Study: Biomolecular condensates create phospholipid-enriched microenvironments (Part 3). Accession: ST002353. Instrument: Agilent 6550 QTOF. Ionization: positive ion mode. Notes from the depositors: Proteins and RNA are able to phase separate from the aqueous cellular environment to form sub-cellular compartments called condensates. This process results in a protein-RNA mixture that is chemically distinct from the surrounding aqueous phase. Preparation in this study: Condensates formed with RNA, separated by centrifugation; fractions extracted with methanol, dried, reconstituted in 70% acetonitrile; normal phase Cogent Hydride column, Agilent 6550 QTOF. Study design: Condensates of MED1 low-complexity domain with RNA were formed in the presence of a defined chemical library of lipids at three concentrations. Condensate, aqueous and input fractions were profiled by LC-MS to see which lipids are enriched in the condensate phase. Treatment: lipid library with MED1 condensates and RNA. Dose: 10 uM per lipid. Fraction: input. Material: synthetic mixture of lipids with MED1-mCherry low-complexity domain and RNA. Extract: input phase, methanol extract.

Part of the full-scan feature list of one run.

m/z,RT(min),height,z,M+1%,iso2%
167.154,2.61,1.0e5,-,-,-
153.091,2.61,7.2e4,-,-,-
551.504,2.61,5.3e4,1,36,-
277.192,2.62,1.5e7,1,18,-
295.202,2.62,3.1e5,1,18,-
275.176,2.62,2.5e5,-,-,-
153.138,2.62,7.9e4,-,-,-
170.117,2.64,4.7e5,1,11,-
150.127,2.64,7.4e4,-,-,-
198.148,2.66,3.0e5,-,-,-
182.153,2.66,2.0e5,-,-,-
123.080,2.66,2.0e5,-,-,-
158.096,2.66,1.2e5,-,-,-
139.122,2.66,9.2e4,-,-,-
220.170,2.66,5.6e4,-,-,-
214.144,2.66,3.8e4,-,-,-
557.098,2.67,1.2e6,1,23,26
235.180,2.67,2.5e5,-,-,-
555.293,2.67,1.2e5,1,29,-
403.084,2.67,1.1e5,-,-,-
125.106,2.67,7.6e4,-,-,-
521.164,2.67,7.6e4,1,26,-
180.137,2.67,4.3e4,-,-,-
362.058,2.69,1.8e5,1,16,20
208.045,2.69,1.6e5,-,-,-
138.090,2.69,1.3e5,-,-,-
136.111,2.69,9.7e4,-,-,-
179.019,2.69,7.7e4,-,-,-
116.106,2.69,4.3e4,-,-,-
561.091,2.69,4.1e4,-,-,-
516.209,2.71,2.7e5,1,26,11
331.259,2.71,1.5e5,1,20,-
502.193,2.71,4.7e4,1,33,-
154.122,2.72,3.5e5,-,-,-
196.132,2.72,1.4e5,-,-,-
102.127,2.72,1.2e5,-,-,-
764.136,2.72,1.1e5,1,30,39
98.983,2.74,8.2e4,-,-,-
184.046,2.74,4.3e4,-,-,-
178.122,2.74,3.6e4,-,-,-
317.056,2.74,3.3e4,-,-,-
331.054,2.76,5.0e4,-,-,-
122.096,2.76,4.5e4,-,-,-
299.162,2.76,3.9e4,-,-,-
368.255,2.77,5.0e4,-,-,-
307.115,2.79,4.1e4,-,-,-
293.173,2.81,1.5e6,-,-,-
160.061,2.81,1.8e5,-,-,-
176.092,2.81,7.1e4,-,-,-
132.066,2.81,7.0e4,-,-,-
832.636,2.82,3.2e4,-,-,-
195.123,2.84,4.1e5,-,-,-
158.083,2.84,5.1e4,-,-,-
217.105,2.84,3.6e4,-,-,-
212.152,2.84,3.6e4,-,-,-
237.113,2.87,2.4e5,-,-,-
259.130,2.89,4.2e4,-,-,-
251.238,2.92,5.5e4,-,-,-
790.590,2.94,8.8e4,1,41,-
159.077,2.94,7.6e4,-,-,-
260.167,2.94,5.0e4,-,-,-
223.206,2.94,3.3e4,-,-,-
247.093,2.94,3.2e4,-,-,-
904.694,3.02,7.3e4,1,50,-
254.177,3.02,3.3e4,-,-,-
139.055,3.05,4.5e4,-,-,-
266.213,3.15,6.8e4,-,-,-
876.663,3.15,3.5e4,-,-,-
137.049,3.17,6.3e4,-,-,-
261.133,3.27,4.9e4,-,-,-
239.151,3.29,5.8e5,1,11,-
256.177,3.29,1.9e5,1,16,-
834.616,3.29,6.1e4,-,-,-
948.720,3.40,7.1e4,1,52,-
250.130,3.40,5.7e4,-,-,-
260.166,3.48,5.2e4,-,-,-
159.077,3.70,1.2e5,-,-,-
189.087,3.72,2.9e5,-,-,-
878.641,3.72,4.0e4,-,-,-
129.066,3.80,3.2e4,-,-,-
300.202,3.81,4.3e5,1,16,-
283.176,3.81,2.8e5,1,15,-
227.176,3.81,1.3e5,-,-,-
187.072,3.85,1.4e5,-,-,-
131.082,3.85,1.0e5,-,-,-
143.082,3.85,8.1e4,-,-,-
992.746,3.85,6.3e4,1,56,-
198.149,3.85,4.4e4,-,-,-
305.157,3.85,3.3e4,-,-,-
930.191,4.16,1.9e5,-,-,-
1036.772,4.39,5.0e4,-,-,-
344.229,4.49,5.5e5,1,17,-
327.202,4.51,1.0e5,1,19,-
247.093,4.77,5.1e4,-,-,-
294.191,4.79,2.0e5,-,-,-
348.043,4.81,4.3e4,-,-,-
931.194,4.92,6.9e4,-,-,-
549.417,5.09,4.0e4,2,61,-
1080.798,5.12,5.3e4,1,59,-
388.255,5.25,6.9e5,1,18,3
371.228,5.27,4.4e4,-,-,-
638.102,5.34,4.8e4,-,-,-
346.010,5.52,4.7e4,-,-,-
571.431,5.67,7.5e4,2,66,-
1124.824,5.67,6.0e4,1,61,-
557.415,5.80,3.6e4,2,58,-
235.180,5.80,3.5e4,-,-,-
292.114,5.85,7.3e4,-,-,-
432.282,5.87,6.1e5,1,20,4
350.059,5.96,8.4e4,-,-,-
593.443,6.05,1.1e5,2,71,-
1168.849,6.05,5.4e4,1,69,-
294.209,6.21,1.4e5,-,-,-
579.427,6.21,5.1e4,2,67,-
208.170,6.23,4.1e4,-,-,-
476.308,6.39,4.9e5,1,22,4
1212.876,6.41,4.2e4,1,72,-
615.457,6.43,1.4e5,2,75,-
138.092,6.50,3.6e4,-,-,-
601.441,6.54,5.9e4,2,75,-
453.344,6.61,1.4e5,1,25,-
637.470,6.74,1.5e5,2,73,-
623.454,6.86,6.6e4,2,66,-
764.136,6.88,9.2e4,1,34,38
520.334,6.89,3.5e5,1,24,-
160.061,6.99,1.7e5,-,-,-
659.483,7.02,1.3e5,2,73,-
293.100,7.04,1.9e7,1,13,2
921.244,7.16,6.5e4,1,34,-
645.467,7.17,5.7e4,2,69,-
317.057,7.17,3.9e4,-,-,-
564.360,7.32,2.3e5,1,27,-
681.496,7.32,1.3e5,2,75,-
294.209,7.32,1.2e5,-,-,-
667.480,7.44,5.5e4,2,74,-
703.509,7.59,1.1e5,2,77,-
235.093,7.60,2.7e5,1,10,-
371.076,7.67,9.7e4,1,19,-
689.493,7.72,4.8e4,2,71,-
608.386,7.74,1.5e5,1,32,-
725.522,7.82,8.5e4,2,80,-
275.110,7.87,3.4e4,-,-,-
194.102,7.88,2.0e5,1,9,-
399.358,7.90,4.9e4,-,-,-
565.084,7.90,3.3e4,-,-,-
276.146,7.92,3.3e4,-,-,-
711.506,7.95,3.5e4,2,71,-
127.073,8.00,4.5e5,1,5,-
371.327,8.07,1.2e5,1,27,-
208.046,8.07,4.1e4,-,-,-
557.098,8.08,4.2e5,1,23,27
747.535,8.08,5.5e4,2,81,-
362.059,8.12,5.8e4,-,-,-
176.055,8.13,1.7e5,1,8,-
190.071,8.13,1.1e5,-,-,-
130.050,8.13,3.6e4,-,-,-
652.412,8.15,1.0e5,1,33,-
629.153,8.15,4.7e4,-,-,-
331.054,8.21,3.9e4,-,-,-
294.178,8.25,1.2e5,-,-,-
343.296,8.28,2.9e5,1,21,-
319.137,8.30,3.4e4,-,-,-
769.548,8.33,3.9e4,2,85,-
316.084,8.35,2.5e5,1,20,-
284.134,8.35,8.5e4,1,15,-
315.081,8.40,2.4e6,-,-,-
332.184,8.41,4.1e4,-,-,-
280.140,8.45,7.0e4,1,22,-
274.104,8.46,5.9e4,-,-,-
734.571,8.48,5.2e5,1,44,10
812.548,8.48,6.4e4,1,50,-
178.071,8.51,7.1e4,-,-,-
696.438,8.53,6.8e4,1,32,-
180.087,8.53,6.5e4,-,-,-
208.169,8.56,3.8e4,-,-,-
251.237,8.61,5.7e4,-,-,-
295.206,8.64,3.9e4,-,-,-
221.118,8.66,7.7e4,1,26,-
792.629,8.66,3.7e4,1,58,-
223.206,8.66,3.7e4,-,-,-
292.191,8.68,3.6e4,-,-,-
124.087,8.70,4.6e4,-,-,-
294.206,8.71,1.9e5,-,-,-
358.209,8.71,3.3e4,-,-,-
266.212,8.73,3.6e4,-,-,-
238.145,8.73,3.5e4,-,-,-
264.083,8.78,5.6e5,1,10,2
234.085,8.78,7.8e4,-,-,-
131.045,8.78,3.8e4,-,-,-
233.077,8.78,3.6e4,-,-,-
306.130,8.78,3.4e4,-,-,-
286.065,8.79,6.3e4,-,-,-
622.446,8.83,2.5e6,1,32,7
700.422,8.83,2.5e5,1,42,13
134.045,8.89,2.9e5,1,5,-
88.039,8.89,8.1e4,-,-,-
740.464,8.89,4.5e4,1,34,11
510.320,8.91,3.4e4,1,26,-
205.082,8.93,8.5e4,-,-,-
355.012,9.01,1.8e5,1,12,56
